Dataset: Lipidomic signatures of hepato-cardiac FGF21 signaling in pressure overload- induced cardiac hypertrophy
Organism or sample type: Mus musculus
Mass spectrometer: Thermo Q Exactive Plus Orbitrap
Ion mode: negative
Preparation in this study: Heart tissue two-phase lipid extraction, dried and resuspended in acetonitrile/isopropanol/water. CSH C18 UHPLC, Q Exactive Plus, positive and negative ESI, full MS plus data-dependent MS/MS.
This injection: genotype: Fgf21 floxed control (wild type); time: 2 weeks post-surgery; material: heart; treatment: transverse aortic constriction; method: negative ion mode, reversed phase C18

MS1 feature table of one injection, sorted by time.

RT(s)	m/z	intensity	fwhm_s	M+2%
725	301.0120	8.7e4	147	-
726	339.0089	9.6e4	19	-
726	230.9882	7.9e4	7	-
727	895.6282	7.5e4	14	-
727	575.0531	7.0e4	84	-
727	399.0268	6.5e4	83	-
727	900.5961	1.6e5	30	-
728	826.4711	2.4e5	11	-
728	729.5539	1.7e5	12	-
728	874.4767	1.5e5	10	-
728	795.6298	1.2e5	12	-
728	501.0364	1.1e5	200	-
728	315.0079	8.7e4	120	-
728	194.9234	7.4e4	83	-
728	629.0620	6.9e4	101	-
728	493.0498	6.7e4	80	-
728	836.6203	2.0e5	22	-
728	363.0096	8.0e4	89	-
729	876.4773	2.1e5	13	-
729	754.5680	1.3e5	9	-
729	187.9772	1.3e5	40	-
729	221.0038	6.5e4	136	-
729	772.5879	2.3e5	18	-
729	827.4736	1.5e5	10	-
729	333.0188	1.0e5	97	-
729	823.5833	7.3e4	37	-
729	207.0044	6.8e4	132	-
730	894.6251	1.6e5	13	-
730	156.8936	8.9e4	31	-
730	491.0341	7.2e4	135	-
730	795.6403	7.1e4	14	-
730	185.0022	7.0e4	189	-
731	947.5888	1.4e5	30	-
731	245.0039	8.7e4	5	-
731	849.5993	8.1e4	33	-
731	429.0371	7.6e4	215	-
731	769.6142	7.8e4	13	-
732	421.0122	8.5e4	147	-
732	332.9985	8.3e4	93	-
732	643.0410	6.7e4	248	-
732	279.0065	6.5e4	95	-
732	822.5811	1.6e5	24	-
733	946.5860	2.1e5	30	-
733	209.0036	1.1e5	70	-
733	483.0090	8.4e4	143	-
734	981.5383	3.8e5	34	25
734	509.0244	7.2e4	74	-
734	870.6245	6.8e4	20	-
735	583.0398	9.3e4	70	-
735	435.0276	6.4e4	132	-
735	245.0041	6.9e4	7	-
735	657.0567	6.7e4	95	-
736	779.5805	3.6e5	13	-
736	453.0183	8.1e4	77	-
736	336.9936	7.9e4	118	-
737	980.5397	2.3e5	34	-
737	765.5642	1.0e5	9	-
737	901.5989	8.6e4	31	-
737	617.0256	7.2e4	50	-
737	513.0361	6.7e4	96	-
737	591.0283	6.7e4	147	-
737	437.0235	1.3e5	90	-
737	937.4904	6.6e4	12	-
738	385.0113	7.2e4	36	-
738	467.0339	7.0e4	135	-
738	764.5611	1.5e5	13	-
738	780.5835	1.1e5	11	-
738	257.0052	8.8e4	143	-
738	238.9946	7.9e4	158	-
738	320.9983	7.5e4	87	-
739	772.5887	1.6e5	10	-
740	358.9956	8.1e4	163	-
740	335.0142	7.9e4	124	-
740	164.9957	7.5e4	228	-
741	223.0195	7.7e4	112	-
741	397.0310	7.7e4	122	-
741	537.0179	8.9e4	15	-
741	385.0312	6.5e4	90	-
742	679.5334	1.4e5	11	-
742	479.0339	8.4e4	217	-
742	307.0025	8.0e4	77	-
743	212.9974	1.0e5	16	-
743	245.0041	7.3e4	5	-
743	944.5033	1.5e5	12	-
743	894.4981	9.8e4	13	-
743	295.0015	7.6e4	141	-
744	678.5300	3.1e5	11	-
744	600.5137	1.0e5	7	-
744	465.0182	9.6e4	251	-
744	451.0392	8.6e4	147	-
744	222.9995	1.1e5	148	-
744	234.9997	9.2e4	69	-
744	942.5033	7.4e4	13	-
745	943.5010	2.4e5	12	-
745	353.0247	9.1e4	153	-
745	205.0086	9.0e4	104	-
745	245.0041	8.5e4	11	-
745	467.0143	6.6e4	161	-
746	291.0076	1.5e5	96	-
746	194.9879	9.7e4	105	-
747	797.5812	1.4e5	13	-
747	230.9882	7.9e4	21	-
747	233.0040	1.3e5	145	-
748	287.0127	6.6e4	94	-
749	387.0268	1.1e5	199	-
750	844.5871	1.4e5	12	-
751	218.9881	1.5e5	169	-
751	230.9882	7.6e4	8	-
752	967.5014	1.2e5	10	-
752	314.8612	1.0e5	36	-
752	298.8658	7.6e4	37	-
752	714.5458	6.5e4	9	-
753	806.5725	6.5e4	15	-
754	289.0120	9.7e4	51	-
754	356.9082	6.7e4	36	-
756	277.0109	6.6e4	141	-
756	206.9879	9.1e4	149	-
757	220.9838	7.9e4	157	-
758	1249.8173	8.3e4	9	-
760	341.8581	2.8e5	43	-
760	188.9972	1.4e5	160	-
760	245.0044	1.0e5	19	-
760	230.9882	8.9e4	9	-
760	180.9908	6.7e4	144	-
761	729.5649	2.9e5	14	-
761	908.6407	2.0e5	17	-
761	255.0262	7.6e4	97	-
761	255.0061	7.3e4	105	-
762	720.5471	1.6e5	14	-
762	861.6336	1.3e5	16	-
763	212.9972	8.4e4	6	-
764	1007.5546	1.0e5	20	-
764	1006.5554	7.1e4	16	-
765	802.5774	2.6e5	12	-
765	287.9040	2.2e5	18	-
765	301.9560	1.6e5	26	-
765	243.9136	7.3e4	23	-
766	358.8484	7.3e4	29	-
767	1008.5555	7.0e4	19	-
767	220.8869	2.0e5	9	-
767	222.8840	1.6e5	9	-
767	230.9876	7.9e4	10	-
769	332.8274	1.8e5	31	-
769	178.9768	6.6e4	70	-
769	401.8814	1.4e5	13	-
769	349.8173	7.9e4	23	-
769	322.7984	7.3e4	22	-
770	216.8456	1.2e5	20	-
771	198.8636	2.9e5	25	-
771	359.8462	1.4e5	28	-
771	229.8613	1.3e5	25	-
771	821.5912	6.6e4	13	-
772	925.4913	8.6e4	13	-
773	199.8503	3.4e5	15	-
773	256.9065	1.0e5	17	-
773	219.8323	9.6e4	15	-
773	183.8551	7.0e4	14	-
774	259.9011	2.0e5	21	-
774	351.0092	1.2e5	164	-
774	337.0299	1.1e5	122	-
774	243.9530	7.4e4	28	-
774	347.0139	6.5e4	60	-
775	212.9102	3.5e5	36	-
775	202.8564	1.5e5	19	-
775	200.1185	1.2e5	158	-
775	212.9973	9.7e4	17	-
775	300.9920	8.7e4	92	-
775	693.0381	6.5e4	67	-
776	323.0139	1.4e5	177	-
776	214.9931	9.4e4	228	-
776	403.0216	7.8e4	60	-
776	623.0344	7.2e4	12	-
776	305.0033	7.1e4	117	-
776	161.9124	6.9e4	30	-
776	531.0270	6.8e4	245	-
776	625.0499	6.7e4	155	-
776	341.0044	1.4e5	114	-
776	230.9882	8.6e4	8	-
776	240.9903	6.9e4	124	-
776	599.0348	6.6e4	24	-
777	245.0041	9.1e4	10	-
777	321.0184	7.7e4	74	-
778	914.6049	2.5e5	10	24
778	447.0278	1.2e5	212	-
778	319.0027	9.0e4	158	-
778	399.0267	6.6e4	58	-
779	704.5457	1.3e5	8	-
779	626.5294	8.9e4	8	-
779	748.5412	7.1e4	5	-
779	675.0473	6.9e4	59	-
779	274.9961	6.8e4	60	-
779	505.0117	8.9e4	29	-
779	193.0861	7.7e4	31	-
779	503.0155	7.7e4	37	-
779	870.6029	7.3e4	6	-
779	817.6192	6.6e4	4	-
780	487.0206	1.1e5	219	-
780	455.0144	9.7e4	97	-
780	883.4554	8.7e4	6	-
780	297.1628	7.4e4	44	-
